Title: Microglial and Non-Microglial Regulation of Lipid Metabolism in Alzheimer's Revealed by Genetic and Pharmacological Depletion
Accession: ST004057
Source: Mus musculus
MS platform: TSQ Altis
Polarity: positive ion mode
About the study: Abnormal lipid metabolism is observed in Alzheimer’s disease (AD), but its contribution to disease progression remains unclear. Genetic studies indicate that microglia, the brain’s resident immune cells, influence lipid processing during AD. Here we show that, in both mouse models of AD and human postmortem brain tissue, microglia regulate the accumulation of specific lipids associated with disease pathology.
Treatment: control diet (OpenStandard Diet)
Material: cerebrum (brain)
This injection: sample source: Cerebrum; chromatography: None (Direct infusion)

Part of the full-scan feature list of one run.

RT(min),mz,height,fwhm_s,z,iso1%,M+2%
0.03,462.1,9.6e4,4,-,-,-
0.03,316.1,3.5e4,7,-,-,-
0.03,160.2,9.5e3,5,-,-,-
0.05,339.1,5.3e5,4,1,36,-
0.05,427.2,2.6e5,4,-,-,-
0.05,256.0,7.4e4,4,-,-,-
0.05,224.0,4.9e4,4,-,-,-
0.05,172.0,4.6e4,5,-,-,-
0.06,327.1,4.1e6,4,1,22,16
0.06,323.1,1.5e6,4,1,18,-
0.06,325.1,9.4e5,4,1,25,-
0.06,322.1,8.4e5,4,-,-,-
0.06,331.1,5.7e5,4,1,29,-
0.06,371.1,4.9e5,4,-,-,-
0.06,211.0,3.4e5,5,-,-,-
0.06,370.2,2.9e5,4,-,-,-
0.06,522.4,2.0e5,5,-,-,-
0.06,210.0,1.7e5,4,-,-,-
0.06,399.3,1.5e5,4,-,-,-
0.06,588.5,9.2e4,4,-,-,-
0.06,398.3,5.9e4,4,-,-,-
0.06,587.7,3.4e4,5,-,-,-
0.06,492.1,2.6e4,5,-,-,-
0.08,309.1,2.6e5,4,-,-,-
0.08,315.1,1.9e5,4,-,-,-
0.08,193.0,1.4e5,6,-,-,-
0.08,514.3,9.2e4,4,-,-,-
0.08,180.0,8.1e4,4,-,-,-
0.08,386.2,7.8e4,6,-,-,-
0.08,542.2,7.5e4,8,-,-,-
0.08,308.2,3.8e4,4,-,-,-
0.09,348.2,2.2e5,4,-,-,-
0.09,358.1,3.2e4,7,-,-,-
0.09,456.0,3.2e4,7,-,-,-
0.09,462.7,1.5e4,5,-,-,-
0.11,195.0,3.9e5,4,-,-,-
0.11,187.0,1.9e5,4,1,18,-
0.11,194.0,1.0e5,5,-,-,-
0.11,435.3,9.8e4,5,-,-,-
0.11,597.3,8.1e4,5,-,-,-
0.11,436.1,8.1e4,4,-,-,-
0.11,189.0,6.2e4,4,-,-,-
0.11,570.0,5.1e4,4,-,-,-
0.11,438.0,4.0e4,6,-,-,-
0.11,474.1,2.7e4,5,-,-,-
0.11,396.8,2.2e4,4,-,-,-
0.12,413.3,4.2e5,4,1,19,18
0.12,293.1,4.0e5,4,-,-,-
0.12,281.0,2.0e5,4,-,-,-
0.12,351.1,2.0e5,5,-,-,-
0.12,595.3,9.3e4,5,1,34,-
0.12,386.5,6.1e4,9,-,-,-
0.12,280.1,5.2e4,5,-,-,-
0.12,557.3,3.7e4,6,-,-,-
0.12,585.6,3.2e4,5,-,-,-
0.12,443.7,3.2e4,5,-,-,-
0.12,556.5,2.8e4,8,-,-,-
0.12,330.1,2.8e4,5,-,-,-
0.12,586.5,2.6e4,8,-,-,-
0.12,469.4,2.6e4,5,-,-,-
0.12,453.1,2.2e4,5,-,-,-
0.14,421.1,2.6e5,4,1,24,12
0.14,209.0,1.7e5,4,-,-,-
0.14,450.2,1.4e5,4,-,-,-
0.14,451.2,1.1e5,5,-,-,-
0.14,416.1,1.1e5,4,-,-,-
0.14,340.1,8.5e4,4,-,-,-
0.14,329.1,6.7e4,6,-,-,-
0.14,552.3,6.5e4,4,1,35,-
0.14,420.2,6.3e4,4,-,-,-
0.14,326.1,6.2e4,4,-,-,-
0.14,584.2,5.7e4,5,-,-,-
0.14,276.1,3.9e4,5,-,-,-
0.14,549.3,3.6e4,9,-,-,-
0.14,558.2,3.0e4,5,-,-,-
0.14,460.5,2.6e4,10,-,-,-
0.14,530.4,2.1e4,6,-,-,-
0.14,561.6,2.0e4,5,-,-,-
0.14,453.9,2.0e4,5,-,-,-
0.15,381.2,2.4e5,5,1,18,-
0.15,380.2,1.8e5,4,-,-,-
0.15,237.0,1.2e5,4,-,-,-
0.15,306.1,9.5e4,5,-,-,-
0.15,539.1,8.0e4,4,-,-,-
0.15,500.3,6.7e4,5,-,-,-
0.15,298.2,6.6e4,5,-,-,-
0.15,533.3,6.3e4,7,-,-,-
0.15,539.9,6.2e4,7,-,-,-
0.15,503.1,5.7e4,7,-,-,-
0.15,506.3,5.6e4,5,-,-,-
0.15,255.0,5.4e4,5,-,-,-
0.15,583.3,5.0e4,6,-,-,-
0.15,246.1,4.3e4,8,-,-,-
0.15,499.6,3.5e4,7,-,-,-
0.15,439.2,3.2e4,5,-,-,-
0.15,403.5,3.0e4,7,-,-,-
0.15,411.8,2.9e4,4,-,-,-
0.15,457.0,2.9e4,5,-,-,-
0.15,588.1,2.4e4,4,-,-,-
0.15,406.6,2.1e4,6,-,-,-
0.15,596.7,2.0e4,9,-,-,-
0.15,468.8,1.9e4,3,-,-,-
0.15,438.6,1.7e4,4,-,-,-
0.15,476.4,1.4e4,6,-,-,-
0.17,223.1,4.3e5,4,-,-,-
0.17,239.0,3.9e5,5,-,-,-
0.17,221.1,2.0e5,4,-,-,-
0.17,277.1,1.4e5,5,-,-,-
0.17,227.0,1.2e5,5,-,-,-
0.17,274.2,1.1e5,8,-,-,-
0.17,226.0,8.6e4,4,-,-,-
0.17,222.0,8.0e4,4,-,-,-
0.17,554.0,6.1e4,4,-,-,-
0.17,507.2,4.6e4,4,-,-,-
0.17,522.2,2.9e4,5,-,-,-
0.17,272.1,2.3e4,7,-,-,-
0.17,573.9,2.2e4,5,-,-,-
0.17,462.1,1.9e4,9,-,-,-
0.17,425.9,1.6e4,12,-,-,-
0.17,162.3,1.1e4,5,-,-,-
0.17,451.7,8.5e3,6,-,-,-
0.18,355.1,1.7e5,5,1,34,-
0.18,445.0,8.5e4,3,-,-,-
0.18,491.1,7.5e4,5,1,18,-
0.18,490.3,5.4e4,5,-,-,-
0.18,543.6,5.1e4,6,-,-,-
0.18,444.2,5.1e4,4,-,-,-
0.18,406.1,2.8e4,7,-,-,-
0.18,402.5,2.8e4,5,-,-,-
0.18,258.1,1.8e4,4,-,-,-
0.18,354.4,1.3e4,5,-,-,-
0.20,379.2,6.3e5,4,-,-,-
0.20,173.0,2.9e5,5,-,-,-
0.20,172.0,4.0e4,5,-,-,-
0.20,456.4,3.8e4,6,-,-,-
0.20,376.2,3.2e4,4,-,-,-
0.21,174.1,3.9e5,9,-,-,-
0.21,463.2,3.8e4,11,-,-,-
0.21,462.3,3.6e4,4,-,-,-
0.21,580.2,3.2e4,7,-,-,-
0.21,581.4,3.1e4,6,-,-,-
0.21,417.6,2.8e4,3,-,-,-
0.21,176.0,2.2e4,10,-,-,-
0.21,580.8,2.2e4,8,-,-,-
0.21,461.5,2.2e4,5,-,-,-
0.21,482.8,1.5e4,11,-,-,-
0.23,228.0,3.7e4,4,-,-,-
0.23,486.3,1.5e4,7,-,-,-
0.23,487.4,1.2e4,5,-,-,-
0.24,253.1,8.8e4,4,-,-,-
0.24,295.1,8.6e4,4,-,-,-
0.24,218.1,4.8e4,4,-,-,-
0.24,574.3,4.1e4,5,-,-,-
0.24,497.1,3.5e4,11,-,-,-
0.24,599.5,2.8e4,5,-,-,-
0.24,254.1,2.8e4,4,-,-,-
0.24,597.7,2.1e4,5,-,-,-
0.24,598.8,2.1e4,5,-,-,-
0.24,423.6,1.5e4,5,-,-,-
0.24,555.7,1.2e4,7,-,-,-
0.26,458.8,3.7e4,8,-,-,-
0.26,529.1,2.4e4,5,-,-,-
0.26,151.1,1.2e4,5,-,-,-
0.26,150.2,6.7e3,4,-,-,-
0.26,160.0,6.6e3,6,-,-,-
0.27,357.3,5.7e4,5,-,-,-
0.27,360.4,2.9e4,4,-,-,-
0.29,415.7,6.8e4,5,-,-,-
0.29,414.2,6.7e4,5,-,-,-
0.29,413.3,6.4e4,4,-,-,-
0.29,468.1,2.8e4,5,-,-,-
0.29,412.3,1.8e4,5,-,-,-
0.29,572.2,1.5e4,6,-,-,-
0.29,396.8,1.4e4,8,-,-,-
0.29,488.5,1.1e4,6,-,-,-
0.29,557.6,1.1e4,4,-,-,-
0.29,588.5,1.0e4,5,-,-,-
0.29,300.3,9.2e3,8,-,-,-
0.29,520.7,7.8e3,6,-,-,-
0.30,183.0,1.3e5,4,1,19,-
0.30,182.1,1.1e5,4,-,-,-
0.30,205.0,9.0e4,4,1,14,-
0.30,369.2,7.4e4,4,-,-,-
0.30,551.2,5.4e4,4,-,-,-
0.30,246.1,4.9e4,5,-,-,-
0.30,420.8,4.5e4,5,-,-,-
0.30,416.6,3.8e4,7,-,-,-
0.30,355.1,3.7e4,5,-,-,-
0.30,457.4,3.4e4,5,-,-,-
0.30,422.8,3.3e4,7,-,-,-
0.30,419.0,2.6e4,6,-,-,-
0.30,561.5,2.6e4,5,-,-,-
0.30,359.8,2.4e4,5,-,-,-
0.30,455.2,2.2e4,5,-,-,-
0.30,456.3,2.2e4,6,-,-,-
0.30,568.8,2.1e4,14,-,-,-
0.30,569.5,2.1e4,5,-,-,-
0.30,314.3,2.1e4,5,-,-,-
0.30,248.1,1.9e4,5,-,-,-
0.30,308.1,1.3e4,4,-,-,-
0.30,373.8,1.1e4,6,-,-,-
0.30,298.1,1.1e4,8,-,-,-
0.30,526.7,9.8e3,6,-,-,-
0.30,474.2,8.3e3,5,-,-,-
0.30,431.1,7.7e3,6,-,-,-
0.32,379.2,3.1e5,4,-,-,-
0.32,423.3,4.0e4,5,-,-,-
0.32,436.7,3.9e4,4,-,-,-
0.32,306.1,3.5e4,4,-,-,-
0.32,433.0,2.9e4,5,-,-,-
0.32,511.3,2.9e4,5,-,-,-
0.32,510.3,2.7e4,5,-,-,-
0.32,330.1,2.6e4,6,-,-,-
0.32,439.7,2.6e4,5,-,-,-
0.32,518.5,2.2e4,9,-,-,-
0.32,499.0,2.2e4,5,1,52,-
0.32,435.7,2.1e4,6,-,-,-
0.32,506.3,2.0e4,5,-,-,-
0.32,472.3,1.9e4,4,-,-,-
0.32,592.2,1.8e4,3,-,-,-
0.32,564.0,1.7e4,5,-,-,-
0.32,493.5,1.7e4,6,-,-,-
0.32,439.1,1.6e4,5,-,-,-
0.32,469.7,1.6e4,10,-,-,-
0.32,240.2,1.4e4,11,-,-,-
0.32,401.9,1.2e4,7,-,-,-
0.32,260.2,1.1e4,4,-,-,-
0.32,446.2,8.7e3,5,-,-,-
0.33,566.3,2.2e4,4,-,-,-
0.33,222.1,1.6e4,6,-,-,-
0.33,483.3,1.2e4,7,-,-,-
0.33,580.0,6.4e3,7,-,-,-
0.35,157.0,2.2e5,4,-,-,-
0.35,322.1,2.1e5,5,-,-,-
0.35,323.1,1.0e5,4,1,25,-
0.35,154.9,1.0e5,4,-,-,-
0.35,325.2,6.3e4,5,-,-,-
0.35,153.0,3.3e4,4,-,-,-
0.35,212.1,3.2e4,4,-,-,-
0.35,326.2,2.5e4,5,-,-,-
0.35,395.4,1.8e4,10,-,-,-
0.35,533.7,1.7e4,4,-,-,-
0.35,382.2,1.3e4,10,-,-,-
0.35,412.0,1.1e4,5,-,-,-
0.36,521.2,3.7e4,6,-,-,-
0.36,471.0,2.6e4,5,-,-,-
0.36,228.0,2.3e4,4,-,-,-
0.36,519.3,1.9e4,10,-,-,-
0.36,402.9,1.2e4,5,-,-,-
0.36,475.0,5.0e3,7,-,-,-
0.38,379.2,2.8e5,9,-,-,-
0.38,399.7,9.8e4,4,-,-,-
0.38,407.2,5.4e4,5,-,-,-
0.38,438.6,3.9e4,6,-,-,-
0.38,384.3,3.8e4,5,-,-,-
0.38,375.2,3.5e4,4,-,-,-
0.38,560.4,2.9e4,5,-,-,-
0.38,296.1,2.9e4,4,-,-,-
0.38,561.2,2.8e4,8,-,-,-
0.38,477.3,2.7e4,5,-,-,-
0.38,598.1,2.4e4,4,-,-,-
0.38,557.0,2.3e4,5,-,-,-
0.38,454.8,2.3e4,6,-,-,-
0.38,559.6,2.3e4,11,-,-,-
0.38,450.3,2.0e4,6,-,-,-
0.38,374.2,1.7e4,8,-,-,-
0.38,410.3,1.6e4,4,-,-,-
0.38,586.3,1.5e4,5,-,-,-
0.38,504.5,1.1e4,6,-,-,-
0.38,390.1,1.0e4,4,-,-,-
0.39,159.0,5.3e4,4,-,-,-
0.39,555.3,4.9e4,5,-,-,-
0.39,406.3,4.1e4,4,-,-,-
0.39,556.4,3.4e4,5,1,54,-
0.39,405.6,2.8e4,8,-,-,-
0.39,358.5,2.6e4,6,-,-,-
0.39,541.4,2.0e4,4,-,-,-
0.39,471.5,1.9e4,6,-,-,-
0.39,559.1,1.9e4,4,-,-,-
0.39,443.3,1.7e4,5,-,-,-
0.39,511.4,1.3e4,5,-,-,-
0.39,554.0,1.2e4,4,-,-,-
0.39,513.0,7.4e3,14,-,-,-
0.39,584.6,6.0e3,7,-,-,-
0.39,150.2,3.7e3,7,-,-,-
0.41,381.2,6.6e4,5,-,-,-
0.41,416.1,5.7e4,7,-,-,-
0.41,527.2,3.5e4,6,-,-,-
0.41,524.4,3.4e4,9,-,-,-
0.41,383.1,3.3e4,10,-,-,-
0.41,396.3,2.9e4,6,-,-,-
0.41,418.1,2.9e4,5,-,-,-
0.41,252.0,1.7e4,12,-,-,-
0.41,428.4,1.5e4,5,-,-,-
0.41,529.4,1.4e4,4,-,-,-
0.41,382.6,1.3e4,6,-,-,-
0.41,325.3,1.1e4,5,-,-,-
0.41,528.8,9.2e3,5,-,-,-
0.41,470.5,7.4e3,12,-,-,-
0.42,574.4,3.8e4,5,-,-,-
0.42,536.6,3.5e4,5,1,26,-
0.42,234.0,3.3e4,6,-,-,-
0.42,534.3,2.5e4,5,-,-,-
0.42,453.2,2.3e4,11,-,-,-
0.42,236.0,2.1e4,5,-,-,-
0.42,535.9,1.9e4,5,-,-,-
0.42,569.0,1.8e4,4,-,-,-
0.42,512.5,8.0e3,7,-,-,-
0.42,498.9,7.6e3,6,-,-,-
0.44,263.1,2.0e5,4,-,-,-
0.44,244.0,7.5e4,5,-,-,-
0.44,548.2,4.7e4,6,-,-,-
0.44,570.6,2.3e4,5,-,-,-
0.44,190.0,2.2e4,5,-,-,-
0.44,269.9,1.9e4,5,-,-,-
0.44,567.0,1.9e4,8,-,-,-
0.44,395.8,1.6e4,6,-,-,-
0.44,572.0,1.6e4,4,-,-,-
0.44,599.1,1.5e4,8,-,-,-
0.44,445.5,1.1e4,5,-,-,-
0.45,463.3,3.7e4,4,-,-,-
0.45,464.6,2.9e4,6,-,-,-
0.45,538.4,2.6e4,6,-,-,-
0.45,539.2,2.6e4,7,-,-,-
0.45,469.2,2.4e4,4,-,-,-
0.45,477.2,2.3e4,5,-,-,-
0.45,542.2,2.0e4,5,-,-,-
0.45,543.2,1.7e4,8,-,-,-
0.45,553.3,9.2e3,3,-,-,-
0.47,437.1,1.9e5,4,1,28,13
0.47,403.2,5.8e4,5,-,-,-
0.47,164.0,5.6e4,6,-,-,-
0.47,377.2,5.0e4,5,-,-,-
0.47,280.1,4.8e4,4,-,-,-
0.47,545.2,4.3e4,4,-,-,-
0.47,461.2,4.2e4,5,1,25,-
0.47,544.2,3.9e4,4,-,-,-
0.47,558.4,3.6e4,5,-,-,-
0.47,385.2,3.4e4,5,-,-,-
0.47,495.4,3.4e4,5,-,-,-
0.47,441.2,3.1e4,5,-,-,-
0.47,516.4,3.0e4,7,-,-,-
0.47,450.2,2.6e4,5,-,-,-
0.47,451.2,2.4e4,5,-,-,-
0.47,530.0,2.4e4,5,-,-,-
0.47,487.3,2.3e4,5,-,-,-
0.47,401.1,2.1e4,12,-,-,-
0.47,489.3,2.0e4,4,-,-,-
0.47,582.4,1.9e4,5,-,-,-
0.47,292.1,1.9e4,4,-,-,-
0.47,161.9,1.8e4,5,-,-,-
0.47,526.3,1.8e4,10,-,-,-
0.47,566.1,1.8e4,5,-,-,-
0.47,484.5,1.3e4,5,-,-,-
0.47,493.4,1.1e4,7,-,-,-
0.47,168.2,1.0e4,4,-,-,-
0.48,275.1,2.1e5,6,1,11,-
0.48,311.1,1.5e5,6,1,31,-
0.48,413.3,1.2e5,4,-,-,-
0.48,313.1,7.5e4,4,-,-,-
0.48,165.0,7.2e4,5,-,-,-
0.48,404.0,4.9e4,5,-,-,-
0.48,284.1,4.3e4,4,-,-,-
0.48,228.1,2.6e4,4,-,-,-
0.48,429.3,2.6e4,4,-,-,-
0.48,270.2,2.2e4,7,-,-,-
0.48,530.6,1.7e4,5,-,-,-
0.48,504.2,1.6e4,5,-,-,-
0.48,579.4,1.5e4,12,-,-,-
0.48,398.6,1.4e4,5,-,-,-
0.48,156.0,1.3e4,4,-,-,-
